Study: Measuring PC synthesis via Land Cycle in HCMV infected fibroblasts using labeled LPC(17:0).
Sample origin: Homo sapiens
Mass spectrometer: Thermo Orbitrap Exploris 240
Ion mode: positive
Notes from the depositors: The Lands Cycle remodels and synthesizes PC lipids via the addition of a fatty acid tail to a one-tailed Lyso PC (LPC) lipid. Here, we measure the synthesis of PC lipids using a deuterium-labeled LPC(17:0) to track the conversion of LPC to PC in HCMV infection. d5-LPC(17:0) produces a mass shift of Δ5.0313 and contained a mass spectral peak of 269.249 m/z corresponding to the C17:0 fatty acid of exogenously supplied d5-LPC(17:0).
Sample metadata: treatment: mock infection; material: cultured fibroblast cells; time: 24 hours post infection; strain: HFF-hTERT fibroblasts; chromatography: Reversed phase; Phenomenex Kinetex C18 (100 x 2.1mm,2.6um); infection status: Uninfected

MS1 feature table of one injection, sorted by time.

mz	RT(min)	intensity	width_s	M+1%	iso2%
814.6327	22.36	3.1e5	3	36	-
586.5046	22.36	3.0e5	3	48	-
704.5230	22.36	2.8e5	3	51	-
768.5536	22.36	2.7e5	4	40	-
614.5358	22.36	2.6e5	3	41	-
756.5536	22.36	2.6e5	4	42	-
642.5674	22.36	2.5e5	3	43	-
718.5748	22.36	2.5e5	4	40	-
285.2981	22.36	2.5e5	3	-	-
876.8016	22.36	2.4e5	4	70	-
338.3419	22.36	2.2e5	3	25	-
663.4542	22.36	2.1e5	3	45	-
425.3627	22.36	2.0e5	3	-	-
720.5542	22.36	1.9e5	4	47	-
834.6006	22.36	1.8e5	5	-	-
530.4419	22.36	1.8e5	3	33	-
874.7859	22.36	1.8e5	3	57	-
766.5378	22.36	1.7e5	3	39	-
670.5980	22.36	1.7e5	3	58	-
563.4289	22.36	1.7e5	3	-	-
724.5276	22.36	1.6e5	5	41	-
811.6680	22.36	1.6e5	4	67	-
836.6166	22.36	1.6e5	5	46	-
806.5696	22.36	1.6e5	4	-	-
791.5638	22.36	1.6e5	5	-	-
744.5902	22.36	1.5e5	3	-	-
750.5415	22.36	1.4e5	3	39	-
594.1609	22.36	1.4e5	3	-	-
381.2977	22.36	1.3e5	4	-	-
591.4598	22.36	1.3e5	3	-	-
770.5696	22.36	1.3e5	3	51	-
754.5369	22.36	1.3e5	3	58	-
780.5533	22.36	1.2e5	3	-	-
785.6532	22.36	1.1e5	4	-	-
800.6165	22.36	1.1e5	7	-	-
731.6055	22.36	1.1e5	3	-	-
832.5851	22.36	1.0e5	5	-	-
960.8945	22.36	1.0e5	7	56	-
752.5593	22.36	1.0e5	3	-	-
698.6301	22.36	1.0e5	3	-	-
798.6010	22.36	1.0e5	3	-	-
794.6057	22.36	1.0e5	3	-	-
520.5089	22.36	9.8e4	3	-	-
535.3969	22.36	9.7e4	4	-	-
702.5428	22.36	9.1e4	3	36	-
812.5430	22.36	9.1e4	5	60	-
398.3630	22.36	8.9e4	3	-	-
341.3050	22.36	8.5e4	3	-	-
796.5882	22.36	8.3e4	3	-	-
850.5543	22.36	8.2e4	4	-	-
848.7698	22.36	7.8e4	3	-	-
542.4262	22.36	7.6e4	3	-	-
881.7560	22.36	7.6e4	3	-	-
735.5734	22.41	4.8e5	2	32	-
790.5600	22.41	2.5e5	3	-	-
786.6013	22.52	8.5e5	3	49	-
732.5543	22.52	5.2e5	3	46	-
788.6166	22.52	4.5e5	3	54	14
734.5700	22.52	3.5e5	3	45	12
758.5701	22.52	3.5e5	3	49	-
703.5753	22.52	2.7e5	3	47	-
706.5388	22.52	1.6e5	3	42	-
746.5699	22.52	1.6e5	3	35	-
784.5860	22.52	1.5e5	3	49	-
810.6010	22.52	1.5e5	3	49	-
782.5687	22.52	1.4e5	3	43	-
730.5388	22.52	1.2e5	3	52	-
808.5852	22.52	1.1e5	3	53	-
813.6847	22.52	1.1e5	3	-	-
812.6163	22.52	9.3e4	3	54	-
772.5857	22.52	7.8e4	3	42	-
704.5230	22.52	7.6e4	3	49	-
760.5855	23.28	1.2e5	3	60	-
282.9050	23.51	1.1e5	110	-	-
350.8925	23.71	1.1e5	108	-	-
214.9176	23.71	8.8e4	84	-	-
274.2740	26.48	1.2e5	13	23	-
437.2728	26.49	9.1e4	25	-	-
484.2690	26.53	2.2e5	83	37	-
489.2247	26.54	1.8e5	88	-	-
277.1798	26.56	8.5e4	24	-	-
221.1173	26.59	9.9e4	24	-	-
358.2013	26.60	5.4e5	86	22	-
418.2588	26.60	3.0e5	29	-	-
209.1172	26.60	1.8e5	87	-	-
616.4630	26.60	1.4e5	18	-	-
502.3526	26.60	1.2e5	18	-	-
660.4893	26.60	1.0e5	13	-	-
448.2694	26.60	7.9e4	22	35	-
423.2139	26.64	2.2e5	80	-	-
299.0617	26.64	8.2e4	49	-	-
478.3163	26.65	3.0e5	19	36	-
483.2716	26.65	1.6e5	14	-	-
572.4367	26.65	1.3e5	14	-	-
251.1642	26.65	7.6e4	29	-	-
471.2141	26.66	1.5e5	14	28	-
371.1628	26.67	1.0e5	11	-	-
531.2716	26.68	8.7e4	14	45	-
528.4105	26.69	1.5e5	14	38	-
526.3163	26.70	1.7e5	13	40	-
466.2587	26.70	1.6e5	21	41	-
542.4261	26.70	1.5e5	15	33	-
484.3843	26.70	1.4e5	14	31	-
630.4786	26.70	1.2e5	9	37	-
674.5051	26.70	1.0e5	10	39	-
504.3530	26.70	1.0e5	9	-	-
440.3581	26.70	9.1e4	15	24	-
642.3426	26.70	8.4e4	14	-	-
419.2622	26.70	7.9e4	28	-	-
414.2632	26.71	9.3e4	10	35	-
454.3738	26.72	1.0e5	13	-	-
556.4418	26.72	9.3e4	13	33	-
574.3162	26.72	7.7e4	11	45	-
586.4523	26.73	1.7e5	11	-	-
702.3996	26.74	8.0e4	10	-	-
498.3999	26.75	1.4e5	13	27	-
425.2142	26.76	1.0e5	11	-	-
403.2327	26.77	1.3e5	13	-	-
614.4837	26.77	1.3e5	14	-	-
702.5362	26.77	8.6e4	13	-	-
600.4680	26.77	8.5e4	13	37	-
358.3680	26.79	1.7e5	13	24	-
658.5099	26.80	1.0e5	11	-	-
410.3477	26.80	7.8e4	16	-	-
492.3234	26.81	8.1e4	11	29	-
475.2972	26.82	1.8e5	10	37	-
497.2790	26.83	1.0e5	11	-	-
512.4158	26.83	9.5e4	14	-	-
500.3944	26.86	2.9e5	14	33	-
526.4313	26.87	2.2e5	15	31	-
570.4575	26.87	1.7e5	14	-	-
584.4731	26.87	1.2e5	13	41	-
628.4994	26.87	1.2e5	8	28	-
438.3789	26.87	1.0e5	16	-	-
482.4050	26.89	1.5e5	16	-	-
251.0468	26.90	9.0e4	14	-	-
540.4469	26.92	1.3e5	14	-	-
622.5153	26.96	8.8e4	7	60	-
496.4207	26.98	1.2e5	14	-	-
278.2454	27.00	3.1e5	18	22	-
282.2792	27.00	8.4e4	18	21	-
258.2702	27.01	1.2e5	14	-	-
452.3946	27.02	8.1e4	14	-	-
404.2068	27.04	1.3e5	89	-	-
313.2738	27.04	1.2e5	17	24	-
420.3449	27.07	1.1e5	16	30	-
380.3524	27.07	8.4e4	11	30	-
398.3630	27.08	4.2e5	16	34	-
353.2662	27.08	2.2e5	13	-	-
483.3468	27.19	1.0e5	11	43	-
341.3050	27.23	1.6e5	11	-	-
520.3632	27.24	9.3e4	69	-	-
306.2768	27.25	2.8e5	15	-	-
381.2976	27.26	3.5e5	11	25	-
359.3157	27.26	1.4e5	11	16	-
377.2153	27.35	1.1e5	90	-	-
427.1726	27.35	8.6e4	64	-	-
395.2260	27.43	9.8e4	87	-	-
441.2248	27.46	3.0e5	88	-	-
399.1779	27.47	4.9e5	84	25	-
558.4728	27.48	1.2e5	32	-	-
568.3633	27.48	7.7e4	80	-	-
376.2119	27.49	3.9e5	91	-	-
436.2694	27.49	3.2e5	88	-	-
435.3218	27.49	1.8e5	8	30	-
372.3190	27.49	1.0e5	9	-	-
279.1591	27.50	5.4e5	12	17	-
464.3733	27.50	2.8e5	13	35	-
450.3578	27.51	6.2e5	11	27	6
803.5433	27.51	2.0e5	8	64	19
490.3891	27.51	9.1e4	13	32	-
760.5850	27.51	7.9e4	20	47	-
479.3925	27.52	3.7e5	13	20	-
371.3156	27.52	3.5e5	11	-	-
442.2282	27.52	9.0e4	79	-	-
494.4112	27.53	3.1e5	12	16	-
381.1674	27.53	1.9e5	90	-	-
429.2402	27.53	1.3e5	12	-	-
642.5667	27.53	9.6e4	7	-	-
261.1485	27.53	8.6e4	13	-	-
394.2225	27.54	3.9e5	91	-	-
312.3261	27.54	1.8e5	9	23	-
472.4361	27.54	1.1e5	11	-	-
397.3313	27.54	8.9e4	49	29	-
360.3238	27.58	4.1e5	9	23	-
439.4622	27.58	2.7e5	9	28	-
321.3153	27.60	1.3e5	9	23	-
489.3130	27.63	2.2e5	8	37	9
520.4361	27.70	4.3e5	13	-	-
506.4204	27.70	1.1e5	12	33	-
530.4416	27.70	1.1e5	31	-	-
614.5355	27.70	9.2e4	30	58	-
366.3731	27.71	2.6e5	9	-	-
419.3157	27.74	6.5e5	13	28	5
521.4395	27.74	1.4e5	13	-	-
367.3765	27.75	8.0e4	8	-	-
441.2976	27.76	3.2e5	14	28	-
369.3000	27.77	1.8e5	16	-	-
502.4103	27.83	3.7e5	11	31	-
341.2687	27.83	1.1e5	11	-	-
586.5043	27.84	2.1e5	13	42	-
507.3657	27.84	1.8e5	12	33	7
